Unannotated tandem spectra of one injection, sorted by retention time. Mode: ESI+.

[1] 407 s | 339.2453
mz_array <- c(339.2491, 136.0892, 266.8373, 161.1318, 326.1432, 337.0975, 329.8963, 246.2271)
intensity_array <- c(999, 227, 199, 176, 174, 155, 150, 70)

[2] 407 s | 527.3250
mz_array <- c(221.1346, 228.2073, 177.1082, 275.1611, 177.1263, 415.2512, 472.2934, 281.2466, 470.7974, 232.1970, 354.7955, 501.2730, 453.2655, 397.2475, 352.7208, 219.0701, 205.1214, 524.4601)
intensity_array <- c(999, 967, 836, 816, 764, 699, 627, 601, 601, 575, 568, 568, 555, 549, 542, 535, 529, 523)

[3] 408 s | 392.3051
mz_array <- c(309.8102, 356.0145, 352.3587, 334.1604, 315.2604, 335.1498, 354.8931, 364.8058, 220.9249, 389.9047, 330.8711)
intensity_array <- c(999, 999, 963, 752, 669, 669, 477, 330, 312, 183, 128)

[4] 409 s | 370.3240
mz_array <- c(370.3285, 106.0865, 310.2970, 354.2974, 97.0967, 352.3208, 338.8713, 333.8880, 111.0748, 332.8590, 351.1200, 351.1962, 221.0862, 245.2264, 304.9054, 268.2641, 309.2810)
intensity_array <- c(999, 546, 114, 99, 68, 66, 59, 58, 55, 53, 49, 49, 45, 45, 39, 32, 32)

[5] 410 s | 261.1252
mz_array <- c(261.1288, 243.1523, 223.0453, 215.2157, 205.0458, 239.1375, 252.8555)
intensity_array <- c(999, 81, 74, 49, 48, 28, 28)

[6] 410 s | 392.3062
mz_array <- c(392.3112, 390.2578, 161.1333, 85.0644, 370.8901, 337.8524, 277.1009, 373.2291, 283.2559, 336.8871)
intensity_array <- c(999, 272, 193, 184, 174, 165, 98, 83, 57, 29)

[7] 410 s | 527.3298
mz_array <- c(509.4054, 213.1137, 525.3793, 441.2697, 219.0600, 513.8072, 429.8549, 506.8087, 235.1344, 277.1234, 275.2009, 293.1539, 317.1340, 409.1469, 327.2014, 355.2285, 123.1106, 233.1933)
intensity_array <- c(999, 948, 917, 834, 726, 577, 571, 566, 525, 510, 484, 474, 469, 464, 453, 453, 448, 443)

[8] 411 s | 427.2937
mz_array <- c(89.0603, 294.1429, 324.3297, 409.2896, 397.8334, 392.1917, 289.0632, 318.3437, 410.1858, 332.8862, 425.3733, 425.2986, 217.0135, 389.2270, 327.9659)
intensity_array <- c(999, 812, 698, 674, 657, 625, 552, 552, 544, 479, 479, 471, 447, 398, 219)

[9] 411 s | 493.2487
mz_array <- c(369.1313, 351.1217, 309.1132, 370.1322, 352.1331, 289.1527, 253.0470, 311.3032, 412.7599, 227.1976, 371.1392, 221.0679, 306.2467, 425.1268, 132.0581, 389.8493, 436.8244, 491.2337)
intensity_array <- c(999, 554, 400, 244, 240, 194, 158, 141, 141, 135, 125, 113, 111, 107, 105, 105, 102, 97)

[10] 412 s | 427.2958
mz_array <- c(324.3248, 83.0509, 290.8954, 255.2117, 407.9765, 272.2626, 410.8126, 364.9643, 360.9805, 249.2378, 425.2905, 208.0446, 171.0549, 331.8805, 411.3217, 337.2145, 285.2709, 335.1506)
intensity_array <- c(999, 886, 849, 676, 676, 646, 646, 638, 571, 541, 436, 398, 360, 346, 308, 293, 285, 285)

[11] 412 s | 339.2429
mz_array <- c(337.1041, 263.0180, 297.1688, 286.8808, 299.1663, 277.1352, 323.2713, 337.2339, 285.2021, 279.2637, 258.0341, 263.2569)
intensity_array <- c(999, 657, 627, 526, 497, 432, 373, 343, 302, 260, 177, 136)

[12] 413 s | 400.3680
mz_array <- c(311.2958, 312.2942, 398.7447, 398.2443, 381.3369, 241.1140, 164.0885, 301.8892, 190.0466, 296.2931, 236.1345, 365.2444, 309.2794, 355.2167, 365.1777, 313.2980, 316.2281, 270.1866)
intensity_array <- c(999, 573, 377, 293, 181, 149, 142, 141, 134, 128, 116, 115, 102, 80, 79, 75, 73, 46)

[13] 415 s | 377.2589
mz_array <- c(185.0975, 257.1151, 290.8972, 375.1879, 299.9044, 368.8816, 317.0958, 169.0672, 273.8448, 283.2620, 295.0609, 317.1389, 359.2402, 361.3197, 357.2461, 357.2701, 363.8201, 269.2151)
intensity_array <- c(999, 825, 809, 721, 698, 682, 587, 571, 515, 444, 444, 357, 333, 246, 238, 230, 190, 159)

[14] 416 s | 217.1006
mz_array <- c(192.9819, 203.0651)
intensity_array <- c(999, 975)

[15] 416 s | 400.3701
mz_array <- c(311.2935, 400.3731, 398.7466, 114.0881, 398.2657, 220.1498, 107.0711, 375.8686, 161.0994, 184.0718, 310.9096, 312.2962, 289.0966, 284.2708, 384.2327, 282.8545, 283.2603, 387.2546)
intensity_array <- c(999, 895, 176, 148, 143, 131, 116, 116, 110, 109, 108, 103, 81, 80, 73, 71, 69, 69)

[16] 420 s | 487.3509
mz_array <- c(485.1127, 485.3056, 470.8199, 269.1988, 406.9915, 231.9052, 317.2067, 339.2837, 408.8531, 412.3037, 145.0841, 338.0281, 450.7994, 469.3673, 485.2759, 387.1752, 485.3709, 197.0855)
intensity_array <- c(999, 202, 115, 111, 111, 100, 97, 93, 93, 90, 84, 81, 78, 78, 76, 75, 73, 70)

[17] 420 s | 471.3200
mz_array <- c(133.0880, 196.1044, 189.0464, 311.2742, 332.8915, 311.8495, 372.6680, 329.3226, 167.0581, 324.0870, 469.3212, 338.8380, 329.1461, 428.2287, 263.0794, 243.1171, 438.2548, 371.2116)
intensity_array <- c(999, 855, 846, 838, 838, 821, 762, 745, 677, 677, 652, 627, 601, 584, 516, 500, 500, 457)

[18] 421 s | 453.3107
mz_array <- c(453.3174, 451.2981, 321.8396, 451.2563, 435.2677, 322.8544, 234.8565, 403.1823, 374.8516, 432.8376, 277.0951, 398.7923, 295.1240, 432.7763, 415.0687, 369.2917, 351.0971, 316.1473)
intensity_array <- c(999, 166, 126, 98, 87, 84, 72, 65, 62, 60, 57, 57, 55, 55, 52, 48, 42, 41)

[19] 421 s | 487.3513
mz_array <- c(485.1113, 416.7124, 376.9221, 128.0841, 233.0364, 378.2151, 334.8480, 341.3032, 378.7608, 229.0631, 246.2207, 383.2276, 307.8626, 485.2487, 485.3652, 450.3109, 80.9454, 427.2576)
intensity_array <- c(999, 341, 335, 290, 284, 251, 208, 208, 205, 202, 199, 196, 193, 187, 178, 175, 169, 166)

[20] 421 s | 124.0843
mz_array <- c(124.0862, 124.1054)
intensity_array <- c(999, 200)

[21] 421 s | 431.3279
mz_array <- c(305.2480, 284.2616, 428.7318, 187.0209, 413.3143, 287.1422, 306.2557, 131.0695, 397.3090, 112.1203, 245.2455, 245.2168, 105.0745, 382.8520, 332.2711, 402.9030, 400.2584, 415.3226)
intensity_array <- c(999, 363, 350, 344, 326, 314, 304, 298, 289, 283, 264, 261, 252, 252, 249, 246, 243, 243)

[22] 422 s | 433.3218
mz_array <- c(433.3277, 305.2481, 415.3239, 397.3136, 413.3274, 183.1143, 213.1627, 118.0856, 416.3224, 174.0946, 339.2818, 247.1656, 341.2975, 199.1421, 95.0842, 361.2153, 431.2605, 177.1223)
intensity_array <- c(999, 420, 372, 338, 320, 219, 219, 214, 203, 183, 181, 174, 167, 166, 160, 160, 158, 152)

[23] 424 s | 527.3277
mz_array <- c(335.1471, 317.1378, 275.1268, 233.0791, 459.2733, 336.1491, 318.1459, 276.1292, 237.0765, 177.0180, 441.2628, 460.2932, 509.3216, 219.0639)
intensity_array <- c(999, 866, 758, 308, 246, 228, 192, 152, 64, 62, 59, 47, 42, 41)

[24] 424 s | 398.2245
mz_array <- c(149.0215, 240.0991, 233.1137, 266.0790, 252.0630, 296.1292, 268.0978, 267.0851, 167.0299, 150.0284, 314.1334, 239.0932, 252.1055, 297.1397, 285.0969, 224.0666, 369.1942, 282.2487)
intensity_array <- c(999, 311, 277, 273, 239, 238, 186, 183, 144, 132, 116, 99, 97, 81, 78, 77, 74, 63)

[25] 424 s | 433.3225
mz_array <- c(415.3249, 433.3247, 305.2440, 397.3141, 340.3840, 416.3170, 373.3141, 370.3164, 397.2380, 306.2461, 231.1370, 277.2161, 217.2012, 149.0761, 285.2179, 133.0956, 263.2397, 413.3243)
intensity_array <- c(999, 612, 592, 417, 352, 342, 335, 312, 305, 285, 275, 270, 255, 250, 250, 240, 230, 230)

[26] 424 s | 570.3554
mz_array <- c(255.2315, 311.2968, 568.3835, 133.0848, 483.2954, 567.3611, 89.0592, 471.3458, 545.8327, 131.0678, 135.1046, 174.0693, 113.0592, 517.3197, 116.0000, 168.1008, 175.0993, 259.1346)
intensity_array <- c(999, 496, 323, 251, 240, 229, 212, 204, 191, 166, 165, 160, 158, 157, 155, 154, 154, 154)

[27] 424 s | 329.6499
mz_array <- c(313.2717, 295.0478, 296.0567, 239.2330, 95.0826, 254.0010, 259.0340, 309.9719, 185.9576, 193.9405, 313.0576, 263.9594, 189.0212, 291.0172, 289.0332, 314.0614, 277.0125, 259.7840)
intensity_array <- c(999, 570, 464, 451, 430, 425, 421, 408, 399, 368, 342, 320, 315, 298, 250, 232, 162, 83)

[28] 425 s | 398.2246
mz_array <- c(149.0227, 240.0988, 268.0944, 369.1918, 266.0807, 267.0893, 150.0243, 252.0655, 269.1023, 224.0682, 167.0347, 363.2978, 251.0859, 296.1294, 396.2821, 254.0098, 364.2274, 351.1806)
intensity_array <- c(999, 439, 315, 181, 156, 154, 142, 118, 110, 108, 106, 103, 97, 96, 95, 92, 92, 91)

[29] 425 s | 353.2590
mz_array <- c(301.0967, 166.0907, 189.1012, 85.1009, 291.9533, 331.2991, 151.0697, 291.1373, 321.8834, 82.0020, 317.2706, 337.1618, 275.0731, 240.9178, 335.0301)
intensity_array <- c(999, 887, 887, 836, 741, 698, 681, 681, 663, 646, 612, 594, 560, 396, 207)

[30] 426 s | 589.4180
mz_array <- c(311.2914, 89.0609, 587.4025, 312.2953, 586.4023, 117.0905, 283.2590, 188.0988, 545.2993, 82.0740, 249.2677, 586.7420, 587.7621, 333.1826, 481.2597, 282.1474, 152.1525, 525.2706)
intensity_array <- c(999, 852, 807, 747, 732, 532, 524, 422, 419, 415, 411, 396, 385, 362, 362, 339, 324, 324)

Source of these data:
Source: Homo sapiens
MS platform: maXis
Study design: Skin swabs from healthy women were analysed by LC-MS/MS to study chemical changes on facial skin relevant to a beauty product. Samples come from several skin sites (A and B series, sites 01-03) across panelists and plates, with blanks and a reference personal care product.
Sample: material: facial skin swab; extract: ethanol-water 1:1; clinical group: healthy; method: C18 reverse phase, ESI positive, maXis
Title: Shiseido skin samples
